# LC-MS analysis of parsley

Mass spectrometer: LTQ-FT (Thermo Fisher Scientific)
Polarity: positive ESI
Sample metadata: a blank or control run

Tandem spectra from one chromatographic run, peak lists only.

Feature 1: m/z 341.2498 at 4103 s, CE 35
323.3455,100%;305.3149,3%;247.2387,6%;245.1685,2%;231.1399,2%;217.1206,3%;149.1165,4%;135.0328,3%;121.0513,2%;108.9925,2%.

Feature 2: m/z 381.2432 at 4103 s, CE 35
363.2157,100%;354.1278,3%;345.2919,3%;339.7226,7%;335.1964,7%;323.2780,5%;321.3076,3%;307.2204,2%;295.1560,4%;293.2452,3%.

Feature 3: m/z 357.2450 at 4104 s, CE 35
339.3104,100%;321.2862,10%;315.8546,6%;311.2018,3%;245.1053,3%.

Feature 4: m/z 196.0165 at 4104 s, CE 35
184.1850,20%;177.9979,10%;177.1508,8%;172.8577,3%;163.1742,4%;154.9783,100%;151.9832,9%;138.9846,17%;138.0902,82%;135.1265,4%;132.8692,4%;124.0950,3%;109.9591,4%;81.0262,3%.

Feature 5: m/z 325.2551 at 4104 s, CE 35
307.3257,15%;306.7172,2%;269.2022,100%;268.1707,28%;267.1680,2%;213.1755,6%;171.0374,2%.

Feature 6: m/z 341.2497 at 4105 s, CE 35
323.2375,100%;160.9983,2%;149.1053,3%;134.9850,4%;121.0674,2%;109.0524,2%.

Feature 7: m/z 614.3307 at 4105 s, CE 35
596.9181,33%;595.8574,100%;587.8848,27%;583.0623,29%;581.5472,35%;577.9958,19%;568.8616,27%;568.1031,21%;551.3224,19%;540.4974,22%;519.6934,24%;473.3372,19%;375.2721,29%;357.9821,18%.

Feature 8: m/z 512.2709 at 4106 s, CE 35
503.4271,12%;495.3722,20%;494.5935,100%;493.5402,98%;470.3617,12%;466.4344,32%;459.3505,20%;451.3932,40%;449.4647,38%;447.8224,22%;437.3853,14%;390.6683,20%;369.3892,14%;278.3343,24%.

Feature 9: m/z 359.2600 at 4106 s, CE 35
342.3681,4%;341.2871,100%;340.3325,35%;323.3381,16%;317.9164,5%;315.3858,2%;313.2151,5%;312.3737,3%;286.3235,2%;264.2751,2%;253.2025,2%;251.3020,3%.

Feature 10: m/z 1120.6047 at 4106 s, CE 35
1111.9139,100%;1101.4768,30%;1094.6064,44%;1093.7501,13%;1036.7499,17%;990.2439,15%;970.1759,13%;923.6688,44%;917.1149,58%;766.0984,41%.

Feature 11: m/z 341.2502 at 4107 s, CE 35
323.2926,100%;305.2788,2%;247.2560,5%;203.1228,2%;149.1031,4%;147.0536,3%;135.1630,3%;121.0960,3%;108.9991,2%.

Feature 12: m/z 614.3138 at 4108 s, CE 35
597.4835,21%;596.6740,100%;595.7480,66%;577.6970,41%;570.0541,18%;568.5601,41%;567.7234,19%;558.9473,22%;557.0064,69%;552.7292,22%;489.2371,19%;425.4851,19%;390.4506,32%;277.2367,18%.

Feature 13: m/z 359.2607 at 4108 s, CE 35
341.3865,100%;323.3131,14%;318.1559,6%;313.3701,4%;301.0693,2%;299.0802,3%;286.1118,5%;265.2748,4%;245.0791,3%;206.1318,2%;202.0704,2%;105.9991,2%.

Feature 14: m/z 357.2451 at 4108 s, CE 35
339.2983,100%;321.2675,12%;315.9277,6%;263.2188,3%;245.2468,4%.

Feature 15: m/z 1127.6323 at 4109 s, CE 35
1118.8276,69%;1110.2253,14%;1108.4370,32%;1105.0164,100%;1100.4467,15%;1081.6655,22%;1059.4326,72%;1038.3167,85%;1025.0791,61%;1006.8079,50%;934.6201,26%;796.3493,15%;724.8652,26%;663.1251,76%.

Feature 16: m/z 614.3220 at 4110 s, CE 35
605.4976,17%;599.5487,21%;597.1708,32%;596.2475,100%;595.4375,21%;577.6874,16%;573.3389,12%;570.6913,12%;568.3521,14%;567.3076,13%;565.0978,36%;548.4641,12%;515.3573,17%;463.4745,15%.

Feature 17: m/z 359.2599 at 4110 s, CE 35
350.2574,5%;341.2863,100%;340.3912,33%;337.1127,3%;323.3431,16%;317.9366,6%;312.7158,2%;164.9507,2%;134.9814,3%.

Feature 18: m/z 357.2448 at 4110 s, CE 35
340.3942,2%;339.3100,100%;328.8979,4%;321.1083,6%;315.7800,8%;314.3628,2%;283.1829,3%;263.1866,4%;255.1570,3%.

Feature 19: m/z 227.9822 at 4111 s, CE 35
211.1736,2%;210.0930,17%;208.9379,9%;207.1850,6%;205.2201,5%;193.1856,2%;186.8843,100%;183.8970,3%;182.0331,6%;168.1905,2%;150.9993,2%.

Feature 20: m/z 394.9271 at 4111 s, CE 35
377.3321,100%;376.3219,27%;371.1919,2%;367.0072,5%;353.0564,2%;349.3019,3%;341.1257,3%;337.2556,2%;301.1815,2%;182.9508,2%.

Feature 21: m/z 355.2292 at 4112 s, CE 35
337.1652,100%;326.3971,32%;319.2426,5%;313.7540,21%;267.0752,2%.

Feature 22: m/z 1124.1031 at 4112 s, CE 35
1105.9196,100%;1064.6853,25%;1053.5806,28%;1044.7920,97%;881.2513,57%;780.3973,12%;779.3707,63%;726.4311,74%.

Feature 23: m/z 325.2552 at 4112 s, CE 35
307.3570,18%;269.2321,100%;268.1956,21%;267.3114,3%.

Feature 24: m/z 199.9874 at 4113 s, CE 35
182.1391,2%;158.8507,100%;112.0023,3%;108.0479,3%;98.0858,3%;83.9604,4%;82.9131,4%;69.0918,3%.

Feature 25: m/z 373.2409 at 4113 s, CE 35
357.1743,17%;356.2326,8%;355.2893,100%;345.7225,13%;344.8105,8%;337.2637,21%;332.0314,21%;327.0760,14%;311.3802,16%;299.3717,7%;279.2415,16%;267.1736,8%;243.0892,9%;193.2237,6%.

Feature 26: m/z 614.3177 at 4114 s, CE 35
596.3019,100%;595.5104,56%;591.5656,32%;572.8701,22%;571.3480,20%;568.4615,30%;567.5659,49%;556.3950,29%;553.8086,35%;501.5428,22%;496.1892,18%;470.0416,17%;464.2811,30%;347.9467,32%.

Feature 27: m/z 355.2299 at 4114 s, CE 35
337.3049,100%;331.8000,6%;319.3122,4%;313.7794,29%;309.2164,3%;297.0954,2%;267.1075,4%;243.2646,4%.

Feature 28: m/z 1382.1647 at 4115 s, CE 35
1354.6204,69%;1336.0570,100%.

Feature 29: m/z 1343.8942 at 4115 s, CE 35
1325.4567,100%;1281.9492,15%.

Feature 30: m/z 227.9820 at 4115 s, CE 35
212.0734,2%;210.0285,9%;209.0472,6%;207.2038,7%;204.8888,3%;186.9631,100%;184.1689,2%;181.9730,5%;171.0515,6%;168.9422,2%;157.9923,4%;143.9597,3%;108.9647,6%.
